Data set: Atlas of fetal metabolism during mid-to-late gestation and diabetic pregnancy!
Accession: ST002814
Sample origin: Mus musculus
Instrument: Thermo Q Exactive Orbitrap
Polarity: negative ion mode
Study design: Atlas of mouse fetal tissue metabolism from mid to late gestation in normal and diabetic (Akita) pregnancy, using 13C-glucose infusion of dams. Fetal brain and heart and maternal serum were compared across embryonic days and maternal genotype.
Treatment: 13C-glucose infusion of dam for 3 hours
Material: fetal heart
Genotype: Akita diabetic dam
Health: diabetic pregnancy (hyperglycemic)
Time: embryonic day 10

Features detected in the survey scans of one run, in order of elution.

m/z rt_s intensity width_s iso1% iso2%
195.040 356 1.7e4 26 - -
273.075 356 1.6e4 23 - -
158.081 356 1.5e4 26 - -
191.066 356 1.4e4 23 - -
202.047 360 2.7e5 26 8 6
391.153 360 2.4e5 26 17 -
383.121 360 1.2e5 23 20 -
413.135 360 6.6e4 26 - -
282.083 360 5.9e4 26 - -
114.041 360 4.7e4 23 - -
308.056 360 2.6e4 39 - -
145.060 360 2.5e4 76 - -
163.038 360 2.4e4 23 - -
594.208 360 2.3e4 16 - -
249.060 360 2.2e4 29 - -
300.024 360 2.0e4 13 - -
602.239 360 1.8e4 16 - -
224.030 360 1.7e4 26 - -
308.012 360 1.7e4 23 - -
160.039 360 1.6e4 39 - -
310.128 360 1.6e4 26 - -
114.087 360 1.5e4 23 - -
215.008 360 1.5e4 26 - -
242.040 363 6.2e4 29 - -
212.022 363 4.7e4 32 - -
122.966 363 4.2e4 45 - -
193.049 363 4.1e4 48 - -
135.023 363 2.9e4 19 - -
114.059 363 2.5e4 19 - -
354.030 363 2.2e4 13 - -
202.071 363 1.8e4 29 - -
192.050 363 1.8e4 16 - -
220.024 363 1.7e4 32 - -
201.087 363 1.6e4 26 - -
234.040 363 1.5e4 48 - -
215.091 366 1.5e5 42 11 -
151.060 366 1.3e5 26 - -
137.985 366 1.2e5 45 - -
171.999 366 7.6e4 39 - -
95.979 366 4.1e4 224 - -
172.956 366 3.6e4 36 - -
218.021 366 2.7e4 23 - -
114.069 366 2.4e4 29 - -
139.005 366 2.2e4 111 - -
141.065 366 2.1e4 19 - -
206.031 366 1.9e4 16 - -
174.076 366 1.8e4 29 - -
125.059 366 1.7e4 39 - -
206.019 366 1.7e4 39 - -
188.938 366 1.6e4 35 - -
85.003 366 1.5e4 26 - -
272.113 366 1.5e4 13 - -
547.206 366 1.4e4 13 - -
436.121 369 1.6e5 16 - -
252.108 369 1.4e5 23 - -
185.080 369 1.0e5 42 - -
277.085 369 6.8e4 19 - -
155.019 369 6.5e4 33 - -
182.956 369 6.4e4 42 - -
88.039 369 5.6e4 51 - -
131.045 369 5.4e4 35 - -
169.049 369 4.7e4 45 - -
263.113 369 3.8e4 39 - -
363.152 369 3.8e4 16 - -
295.083 369 3.3e4 26 - -
339.190 369 2.9e4 13 - -
360.141 369 2.5e4 13 - -
259.118 369 2.5e4 39 - -
114.042 369 2.4e4 19 - -
211.038 369 2.0e4 23 - -
159.076 369 1.7e4 19 - -
552.257 369 1.6e4 13 - -
155.033 369 1.5e4 33 - -
125.899 369 1.5e4 23 - -
100.984 372 3.1e5 276 - -
229.047 372 1.8e5 33 11 -
120.065 372 1.1e5 22 - -
341.170 372 1.1e5 19 - -
323.097 372 7.0e4 26 - -
299.072 372 6.6e4 22 - -
417.150 372 5.7e4 13 - -
336.059 372 5.0e4 19 - -
183.029 372 4.6e4 65 - -
362.076 372 3.8e4 19 - -
264.089 372 3.4e4 16 - -
121.014 372 3.2e4 45 - -
121.064 372 2.3e4 39 - -
180.534 372 2.3e4 13 - -
94.991 372 2.0e4 45 - -
356.119 372 1.8e4 19 - -
86.023 372 1.7e4 48 - -
138.038 376 2.2e5 39 - -
164.037 376 2.2e5 22 - -
220.118 376 1.3e5 26 - -
137.035 376 9.7e4 39 - -
158.117 376 9.2e4 26 - -
99.044 376 8.0e4 26 - -
141.015 376 7.4e4 16 - -
327.158 376 5.9e4 19 - -
135.023 376 4.8e4 35 - -
185.005 376 4.3e4 19 - -
144.974 376 4.3e4 205 - -
416.139 376 4.3e4 23 - -
121.043 376 3.7e4 48 - -
349.081 376 2.8e4 13 - -
160.096 376 2.6e4 16 - -
203.102 376 2.5e4 16 - -
224.998 376 2.3e4 19 - -
263.076 376 1.8e4 52 - -
83.012 376 1.8e4 13 - -
182.976 376 1.6e4 39 - -
236.172 376 1.3e4 13 - -
372.113 379 2.5e5 20 20 -
90.970 379 4.9e4 99 - -
74.023 379 1.3e4 13 - -
362.101 382 2.5e5 23 14 -
205.070 382 1.1e5 26 - -
315.092 382 7.9e4 19 - -
370.098 382 5.2e4 20 - -
243.026 382 3.6e4 39 - -
279.052 382 3.4e4 29 - -
254.088 382 2.0e4 16 - -
182.979 382 2.0e4 16 - -
203.091 385 3.5e5 22 - -
245.113 385 1.0e5 61 - -
198.076 385 7.2e4 26 - -
400.108 385 7.0e4 16 - -
323.077 385 6.6e4 23 - -
142.916 385 5.6e4 16 - -
140.918 385 5.0e4 16 - -
271.066 385 3.0e4 13 - -
164.954 385 1.9e4 48 - -
258.981 389 2.4e5 13 - -
260.979 389 2.3e5 13 - -
236.076 389 2.3e5 29 - -
159.039 389 1.5e5 19 - -
111.018 389 1.4e5 42 - -
256.058 389 6.1e4 19 - -
224.055 389 6.0e4 22 - -
175.060 389 5.6e4 42 - -
254.032 389 4.6e4 16 - -
230.102 389 4.1e4 13 - -
194.044 389 3.8e4 19 - -
231.040 389 2.9e4 19 - -
169.832 389 2.7e4 19 - -
74.960 389 2.4e4 19 - -
223.059 389 2.4e4 45 - -
196.073 392 3.5e5 22 - -
80.915 392 3.3e5 19 - -
78.917 392 3.0e5 19 - -
318.094 392 2.8e5 16 - -
155.992 392 2.0e5 42 - -
217.107 392 2.0e5 16 - -
262.995 392 1.7e5 13 - -
209.057 392 1.7e5 13 - -
146.023 392 1.6e5 22 - -
198.070 392 1.5e5 22 - -
273.100 392 1.1e5 19 - -
207.050 392 9.2e4 16 - -
191.055 392 9.1e4 16 - -
231.086 392 9.0e4 22 - -
162.039 392 7.4e4 16 - -
359.074 392 7.1e4 19 - -
283.029 392 6.9e4 22 - -
242.102 392 6.3e4 16 - -
199.060 392 6.1e4 25 - -
135.070 392 6.1e4 19 - -
135.033 392 6.0e4 35 - -
144.029 392 5.6e4 16 - -
243.086 392 5.6e4 22 - -
233.102 392 5.4e4 25 - -
86.036 392 5.1e4 16 - -
185.021 392 5.1e4 13 - -
213.076 392 5.1e4 61 - -
209.933 392 5.0e4 13 - -
230.071 392 4.6e4 16 - -
160.023 392 4.6e4 32 - -
211.060 392 4.3e4 19 - -
257.041 392 3.8e4 13 - -
281.087 392 3.6e4 22 - -
194.094 392 3.6e4 16 - -
232.068 392 3.3e4 13 - -
226.071 392 3.1e4 16 - -
244.118 392 3.0e4 16 - -
257.102 392 2.9e4 19 - -
135.038 392 2.7e4 16 - -
152.870 392 2.7e4 19 - -
136.861 392 2.7e4 23 - -
130.013 392 2.3e4 35 - -
175.023 392 2.2e4 58 - -
149.044 395 3.5e5 19 - -
232.997 395 3.3e5 16 - -
138.874 395 2.5e5 13 - -
154.061 395 2.3e5 16 - -
136.876 395 2.3e5 13 - -
210.930 395 2.2e5 16 - -
239.002 395 2.1e5 16 - -
304.015 395 1.8e5 19 - -
156.042 395 1.8e5 13 - -
254.980 395 1.7e5 13 - -
